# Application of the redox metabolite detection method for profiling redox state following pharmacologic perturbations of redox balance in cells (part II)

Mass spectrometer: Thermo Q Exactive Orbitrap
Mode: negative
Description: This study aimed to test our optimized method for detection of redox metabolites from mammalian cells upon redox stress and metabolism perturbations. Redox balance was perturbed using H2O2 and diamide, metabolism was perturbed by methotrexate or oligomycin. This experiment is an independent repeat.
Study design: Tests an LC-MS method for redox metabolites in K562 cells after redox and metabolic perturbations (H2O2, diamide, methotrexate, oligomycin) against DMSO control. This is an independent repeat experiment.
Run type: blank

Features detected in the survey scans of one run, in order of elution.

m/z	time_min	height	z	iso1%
476.826	11.63	3.1e4	-	-
172.106	11.63	3.0e4	-	-
166.041	11.63	2.6e4	-	-
376.907	11.63	2.3e4	-	-
187.134	11.63	2.2e4	-	-
312.886	11.63	2.2e4	-	-
187.001	11.63	2.1e4	-	-
163.113	11.63	2.0e4	-	-
346.855	11.63	1.9e4	-	-
332.883	11.63	1.9e4	-	-
340.869	11.63	1.9e4	-	-
230.936	11.63	1.8e4	-	-
134.986	11.63	1.8e4	-	-
304.891	11.63	1.8e4	-	-
490.874	11.63	1.7e4	-	-
376.865	11.67	2.7e4	-	-
242.873	11.67	2.2e4	-	-
272.019	11.67	2.0e4	-	-
300.917	11.67	2.0e4	-	-
203.056	11.70	3.4e4	-	-
216.124	11.70	2.6e4	-	-
236.105	11.70	2.1e4	-	-
122.025	11.70	2.1e4	-	-
149.010	11.70	2.0e4	-	-
197.118	11.74	3.3e4	-	-
118.927	11.74	2.7e4	-	-
323.883	11.74	2.2e4	-	-
664.740	11.74	1.9e4	-	-
101.981	11.74	1.9e4	-	-
239.202	11.74	1.8e4	-	-
169.135	11.78	3.3e4	-	-
154.087	11.78	3.1e4	-	-
388.840	11.78	2.2e4	-	-
341.868	11.78	2.1e4	-	-
97.030	11.78	2.0e4	-	-
239.871	11.78	1.9e4	-	-
112.999	11.78	1.8e4	-	-
221.182	11.78	1.7e4	-	-
332.901	11.81	2.3e4	-	-
242.904	11.81	2.1e4	-	-
